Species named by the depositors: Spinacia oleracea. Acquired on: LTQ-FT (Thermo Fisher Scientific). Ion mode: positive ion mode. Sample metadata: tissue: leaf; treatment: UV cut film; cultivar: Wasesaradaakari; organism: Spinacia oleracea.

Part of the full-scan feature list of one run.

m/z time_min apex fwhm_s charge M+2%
1139.656 13.20 1.9e4 346 - -
236.184 13.20 1.0e4 13 - -
502.594 13.20 9.4e3 18 - -
551.353 13.20 8.0e3 16 - -
350.117 13.26 1.9e4 15 - -
552.859 13.29 1.2e4 29 - -
502.598 13.29 9.0e3 27 - -
425.278 13.29 8.1e3 27 - -
350.117 13.38 2.0e4 14 1 -
378.081 13.38 1.2e4 7 - -
464.082 13.44 1.6e4 11 - -
691.060 13.44 1.5e4 7 - -
789.782 13.44 1.3e4 29 - -
1105.680 13.44 9.4e3 23 - -
1382.077 13.44 8.8e3 18 - -
410.160 13.47 1.6e4 9 - -
469.354 13.47 9.2e3 36 - -
614.301 13.53 1.3e4 14 - -
425.289 13.53 8.6e3 9 - -
394.913 13.53 8.2e3 9 - -
416.119 13.56 2.1e4 11 1 -
394.901 13.56 1.1e4 29 - -
344.134 13.62 1.2e4 7 - -
261.145 13.62 1.1e4 5 - -
551.854 13.62 8.3e3 46 - -
691.042 13.68 1.6e4 16 - -
614.257 13.68 1.6e4 14 - -
502.576 13.68 9.9e3 9 - -
614.455 13.68 9.2e3 9 - -
460.696 13.68 8.4e3 7 - -
425.257 13.68 8.2e3 12 - -
394.885 13.68 8.0e3 16 - -
552.845 13.74 1.5e4 11 - -
502.584 13.74 1.1e4 16 - -
425.264 13.74 9.3e3 14 - -
614.267 13.77 1.6e4 11 - -
502.588 13.77 1.0e4 11 - -
650.445 13.77 9.9e3 7 - -
394.891 13.77 9.6e3 16 - -
448.192 13.77 8.9e3 9 - -
731.798 13.80 1.4e4 7 - -
552.838 13.80 1.3e4 18 - -
789.758 13.80 1.3e4 12 - -
921.380 13.80 9.7e3 12 - -
464.224 13.80 8.3e3 12 - -
548.726 13.83 1.6e4 13 - -
240.145 13.83 9.4e3 7 - -
614.277 13.89 1.9e4 11 - -
626.829 13.89 1.5e4 15 - -
548.852 13.89 1.5e4 11 - -
240.146 13.89 1.3e4 7 - -
425.273 13.89 1.2e4 9 - -
447.792 13.89 1.2e4 17 - -
502.594 13.89 1.2e4 13 - -
921.412 13.89 1.0e4 16 - -
502.600 13.89 1.0e4 15 - -
559.488 13.89 9.7e3 15 - -
460.711 13.89 9.5e3 16 - -
368.573 13.89 8.8e3 16 - -
551.854 13.89 8.5e3 49 - -
691.060 13.92 1.9e4 9 - -
385.171 13.92 1.6e4 9 - -
552.852 13.92 1.5e4 20 - -
731.968 13.95 1.3e4 17 - -
627.545 13.95 1.2e4 11 - -
627.402 13.98 2.1e4 17 - -
731.132 13.98 1.9e4 20 - -
548.852 13.98 1.8e4 7 - -
614.287 13.98 1.7e4 15 - -
691.071 13.98 1.7e4 15 - -
548.976 13.98 1.6e4 15 - -
447.993 13.98 1.5e4 15 - -
549.102 13.98 1.4e4 18 - -
460.717 13.98 1.2e4 11 - -
1105.690 13.98 1.1e4 16 - -
425.278 13.98 1.0e4 25 - -
552.861 14.01 1.3e4 24 - -
789.795 14.01 1.3e4 20 - -
430.192 14.04 2.1e4 7 - -
451.122 14.04 1.3e4 7 - -
614.258 14.07 1.6e4 36 - -
552.832 14.07 1.1e4 16 - -
394.883 14.07 9.5e3 22 - -
502.573 14.07 9.0e3 29 - -
285.083 14.10 2.3e4 6 - -
478.138 14.10 1.6e4 7 - -
550.177 14.20 1.6e4 7 - -
168.102 14.20 1.2e4 9 - -
691.020 14.22 1.5e4 11 - -
1268.793 14.22 1.3e4 9 - -
552.816 14.22 1.3e4 11 - -
469.354 14.22 1.1e4 124 - -
541.282 14.22 9.4e3 22 - -
502.564 14.22 9.1e3 9 - -
209.128 14.22 8.9e3 9 - -
308.001 14.22 8.4e3 23 - -
271.075 14.34 2.3e4 11 - -
691.040 14.34 1.5e4 33 - -
789.754 14.34 1.1e4 38 - -
812.419 14.37 1.0e4 157 - -
394.892 14.37 9.9e3 16 - -
350.117 14.40 2.1e4 40 - -
552.835 14.40 1.0e4 24 - -
394.884 14.40 8.2e3 33 - -
247.129 14.49 1.3e4 7 - -
552.844 14.52 1.2e4 32 - -
394.894 14.52 9.6e3 9 - -
460.705 14.52 9.4e3 22 - -
688.157 14.55 8.9e3 7 - -
551.152 14.58 1.6e4 7 - -
691.028 14.61 1.2e4 7 - -
614.249 14.61 9.8e3 7 - -
789.742 14.61 8.7e3 13 - -
552.863 14.68 1.2e4 24 - -
551.353 14.68 1.1e4 52 - -
308.001 14.68 8.3e3 45 - -
798.452 14.71 1.2e4 9 - -
552.849 14.74 1.0e4 14 - -
394.201 14.77 1.1e4 7 - -
664.173 14.77 1.0e4 7 - -
541.282 14.80 1.1e4 38 - -
385.171 14.83 2.3e4 7 - -
350.117 14.83 1.9e4 18 - -
691.040 14.83 1.6e4 9 - -
614.262 14.83 1.5e4 11 - -
552.834 14.83 1.2e4 9 - -
502.577 14.83 1.0e4 11 - -
912.373 14.83 9.3e3 14 - -
394.886 14.83 8.9e3 7 - -
460.698 14.83 8.6e3 5 - -
709.736 14.83 8.1e3 29 - -
691.065 14.86 1.4e4 16 - -
1382.068 14.86 1.0e4 18 - -
1105.670 14.86 9.7e3 18 - -
249.206 14.86 8.7e3 24 - -
912.517 14.89 8.3e3 18 - -
250.094 14.91 1.5e4 5 - -
589.237 14.94 2.0e4 7 1 -
418.171 14.97 1.7e4 7 - -
566.154 14.97 1.0e4 11 - -
502.600 14.97 8.2e3 18 - -
236.184 15.01 1.6e4 20 - -
540.948 15.04 2.7e4 74 - -
664.203 15.04 1.3e4 7 - -
614.297 15.10 1.5e4 16 - -
552.868 15.10 1.2e4 13 - -
502.609 15.10 9.2e3 9 - -
166.086 15.13 1.4e4 7 - -
460.710 15.16 1.1e4 13 - -
614.286 15.19 2.8e4 12 - -
691.070 15.19 2.6e4 13 - -
552.859 15.19 2.2e4 28 - -
422.160 15.19 2.2e4 10 - -
789.792 15.19 2.1e4 13 - -
394.904 15.19 1.8e4 17 - -
1105.692 15.19 1.6e4 17 - -
425.280 15.19 1.6e4 23 - -
1382.099 15.19 1.5e4 26 - -
350.117 15.21 2.1e4 23 1 -
691.058 15.21 2.1e4 15 - -
614.276 15.21 2.1e4 30 - -
552.850 15.21 1.8e4 17 - -
789.777 15.21 1.5e4 17 - -
1266.777 15.21 1.5e4 8 1 -
502.592 15.21 1.4e4 14 - -
789.760 15.21 1.2e4 14 - -
691.045 15.21 1.2e4 8 - -
394.894 15.21 1.2e4 13 - -
921.401 15.21 1.2e4 17 - -
614.255 15.21 1.2e4 8 - -
691.029 15.21 1.2e4 10 - -
552.827 15.21 1.1e4 10 - -
394.898 15.21 1.0e4 53 - -
414.285 15.21 9.4e3 10 - -
614.267 15.24 1.6e4 7 - -
502.603 15.24 1.5e4 12 - -
552.844 15.24 1.4e4 8 - -
460.721 15.24 1.3e4 19 - -
425.269 15.24 1.2e4 12 - -
394.889 15.24 1.1e4 14 - -
368.577 15.24 1.1e4 12 - -
460.704 15.24 1.1e4 10 - -
502.596 15.24 1.0e4 16 - -
502.586 15.24 9.9e3 8 - -
368.566 15.24 8.5e3 8 - -
691.079 15.27 2.1e4 12 - -
614.296 15.27 2.0e4 15 - -
425.285 15.27 1.3e4 14 - -
664.203 15.27 1.1e4 7 - -
651.652 15.29 1.6e4 14 - -
309.998 15.29 9.5e3 26 - -
651.052 15.32 1.6e4 9 1 -
651.852 15.32 1.4e4 7 - -
433.128 15.32 1.2e4 42 1 -
308.001 15.32 9.2e3 48 - -
651.453 15.35 2.3e4 10 - -
541.282 15.35 1.2e4 27 - -
394.910 15.35 9.9e3 19 - -
502.609 15.35 9.3e3 16 - -
350.117 15.47 2.3e4 69 - -
236.184 15.53 1.1e4 7 - -
691.076 15.53 1.0e4 16 - -
789.800 15.53 9.4e3 13 - -
552.854 15.56 1.1e4 18 - -
614.305 15.62 1.6e4 7 - -
691.091 15.62 1.6e4 18 - -
552.872 15.62 1.2e4 24 - -
1105.715 15.62 8.4e3 15 - -
456.163 15.65 2.2e4 7 - -
637.246 15.71 1.5e4 9 - -
637.446 15.71 1.4e4 7 - -
636.845 15.71 1.3e4 9 - -
637.046 15.71 1.3e4 9 - -
381.036 15.71 8.5e3 74 - -
691.048 15.77 1.5e4 15 - -
789.766 15.77 1.2e4 17 - -
313.138 15.77 1.1e4 7 - -
516.231 15.77 9.7e3 13 - -
460.702 15.77 8.2e3 24 - -
425.260 15.77 8.1e3 11 - -
551.353 15.81 9.7e3 29 - -
614.289 15.87 1.4e4 9 - -
502.606 15.87 8.9e3 17 - -
729.210 15.90 2.0e4 9 1 -
711.199 15.90 1.3e4 9 - -
746.236 15.93 1.6e4 9 - -
552.849 15.93 1.5e4 24 - -
612.230 15.93 1.2e4 7 - -
921.401 15.93 8.6e3 26 - -
425.272 15.96 1.1e4 26 - -
1105.668 15.96 9.8e3 33 - -
1382.076 15.96 8.4e3 46 - -
425.268 15.99 9.3e3 28 - -
691.056 16.05 1.7e4 20 - -
541.282 16.05 1.1e4 33 - -
368.569 16.05 8.2e3 20 - -
273.130 16.08 8.7e3 7 - -
691.036 16.11 1.3e4 13 - -
425.258 16.11 9.0e3 31 - -
612.230 16.23 8.3e3 9 - -
614.247 16.26 8.6e3 11 - -
308.001 16.29 8.9e3 44 - -
394.890 16.29 8.7e3 31 - -
522.074 16.32 1.0e4 11 - -
522.275 16.32 9.7e3 7 - -
691.042 16.38 1.7e4 18 - -
614.259 16.38 1.6e4 27 - -
281.160 16.38 1.3e4 7 - -
552.835 16.38 1.3e4 27 - -
460.702 16.38 9.7e3 29 - -
425.263 16.38 9.2e3 38 - -
499.266 16.41 2.9e4 7 - -
499.467 16.41 2.2e4 7 - -
499.066 16.41 2.1e4 9 - -
623.831 16.41 1.3e4 5 - -
394.885 16.41 1.1e4 29 - -
502.582 16.41 1.1e4 29 - -
623.580 16.41 9.6e3 7 2 -
236.184 16.44 1.7e4 38 - -
541.686 16.44 1.3e4 11 - -
921.381 16.44 9.8e3 14 - -
541.485 16.48 1.7e4 7 - -
614.267 16.48 1.5e4 16 - -
541.886 16.48 1.2e4 7 - -
541.285 16.51 1.7e4 7 - -
873.221 16.51 9.4e3 11 1 -
518.674 16.51 8.1e3 15 - -
350.117 16.54 2.2e4 20 - -
691.053 16.54 1.7e4 11 - -
921.398 16.54 1.1e4 43 - -
425.269 16.54 1.1e4 18 - -
502.588 16.54 1.0e4 27 - -
460.707 16.54 9.7e3 18 - -
518.476 16.57 2.0e4 7 - -
518.677 16.57 1.7e4 9 - -
614.274 16.57 1.6e4 18 - -
309.998 16.57 8.3e3 29 - -
536.198 16.63 1.3e4 5 - -
717.752 16.66 1.4e4 7 - -
308.001 16.69 9.7e3 21 - -
460.718 16.69 9.0e3 18 - -
614.290 16.72 1.4e4 16 - -
789.795 16.72 1.3e4 20 - -
551.352 16.72 1.2e4 23 - -
229.155 16.72 1.1e4 14 - -
921.423 16.72 9.6e3 20 - -
1105.697 16.72 8.9e3 18 - -
1382.105 16.75 8.6e3 16 - -
236.184 16.78 1.7e4 25 - -
312.152 16.84 1.5e4 5 - -
553.301 16.84 1.4e4 5 - -
789.779 16.84 1.4e4 36 - -
1382.070 16.84 1.1e4 19 - -
394.902 16.84 9.5e3 32 - -
553.501 16.86 1.4e4 9 - -
325.150 16.86 8.3e3 7 - -
614.299 16.89 1.0e4 14 - -
342.176 16.89 8.7e3 7 - -
691.056 16.95 1.7e4 17 - -
236.184 16.95 1.7e4 23 - -
1105.664 16.95 1.1e4 56 - -
425.265 16.95 8.9e3 14 - -
350.117 16.98 2.3e4 44 1 -
614.264 16.98 1.5e4 14 - -
552.839 16.98 1.3e4 16 - -
339.129 16.98 1.2e4 7 - -
460.710 16.98 1.0e4 25 - -
699.744 16.98 9.6e3 5 - -
805.686 16.98 8.8e3 9 - -
805.354 17.01 1.6e4 9 - -
425.271 17.01 1.0e4 25 - -
266.233 17.01 8.2e3 63 - -
786.166 17.04 2.1e4 9 1 -
255.091 17.07 2.0e4 9 - -
517.229 17.10 2.7e4 9 - -
691.064 17.10 1.8e4 13 - -
460.091 17.10 1.7e4 9 - -
691.039 17.16 1.4e4 11 - -
789.756 17.16 1.3e4 27 - -
552.830 17.16 1.1e4 7 - -
420.144 17.16 8.4e3 7 - -
288.135 17.19 2.2e4 9 - -
614.282 17.19 1.8e4 14 - -
552.856 17.19 1.5e4 14 - -
308.001 17.19 8.4e3 23 - -
614.260 17.25 1.5e4 16 - -
502.581 17.25 8.9e3 16 - -
425.262 17.25 8.4e3 16 - -
385.186 17.28 2.0e4 7 - -
349.488 17.28 1.4e4 7 - -
1105.700 17.28 8.5e3 11 - -
255.091 17.31 1.6e4 7 - -
921.381 17.31 1.0e4 27 - -
339.129 17.40 2.3e4 9 - -
394.891 17.40 1.2e4 17 - -
356.155 17.40 1.2e4 12 - -
377.042 17.43 2.6e4 276 1 -
656.543 17.43 1.7e4 7 1 -
547.787 17.43 1.4e4 12 - -
691.075 17.43 1.3e4 12 - -
789.795 17.43 1.1e4 24 - -
381.036 17.43 9.5e3 143 - -
394.905 17.43 9.4e3 21 - -
447.190 17.46 2.9e4 6 - -
547.455 17.46 2.7e4 12 3 -
691.051 17.46 2.5e4 19 - -
614.270 17.46 2.5e4 14 - -
656.945 17.46 2.4e4 12 - -
552.845 17.46 2.0e4 14 - -
789.767 17.46 1.8e4 17 - -
312.138 17.46 1.7e4 6 - -
502.591 17.46 1.5e4 15 - -
1105.674 17.46 1.4e4 13 - -
460.706 17.46 1.3e4 14 - -
921.399 17.46 1.3e4 12 - -
1382.075 17.46 1.3e4 13 - -
425.269 17.46 1.2e4 15 - -
541.282 17.46 1.1e4 40 - -
368.568 17.46 1.1e4 8 - -
657.346 17.46 1.1e4 10 - -
308.472 17.46 8.5e3 8 - -
656.744 17.48 2.4e4 12 - -
657.144 17.48 2.0e4 8 - -
394.898 17.48 1.1e4 49 - -
547.288 17.51 2.5e4 10 3 -
352.139 17.51 2.1e4 10 - -
780.287 17.51 1.6e4 8 - -
552.856 17.51 1.3e4 19 - -
502.599 17.51 8.8e3 17 - -
708.649 17.57 2.0e4 7 3 -
222.116 17.57 8.2e3 5 - -
1062.472 17.59 2.5e4 7 2 -
710.194 17.59 2.4e4 12 1 -
605.283 17.59 2.1e4 10 1 -
552.824 17.59 1.3e4 23 - -
574.240 17.59 9.5e3 7 - -
789.746 17.62 1.6e4 24 - -
921.363 17.62 1.4e4 27 - -
1382.024 17.62 1.2e4 20 - -
502.568 17.62 1.1e4 20 - -
394.878 17.62 1.0e4 10 - -
552.816 17.62 9.7e3 10 - -
246.124 17.65 2.6e4 7 - -
1105.629 17.65 1.4e4 19 - -
1305.787 17.65 8.1e3 7 - -
614.231 17.68 1.2e4 13 - -
593.199 17.70 1.1e4 7 - -
691.032 17.73 1.9e4 29 - -
614.253 17.73 1.8e4 35 - -
552.832 17.73 1.7e4 22 - -
1140.659 17.73 1.4e4 103 - -
502.576 17.73 1.2e4 21 - -
406.135 17.73 1.1e4 5 - -
425.258 17.73 1.0e4 17 - -
711.137 17.73 1.0e4 7 - -
791.394 17.76 1.9e4 8 1 -
389.108 17.76 1.3e4 10 - -
368.558 17.76 9.5e3 13 - -
269.799 17.76 8.5e3 57 - -
503.215 17.79 2.4e4 7 - -
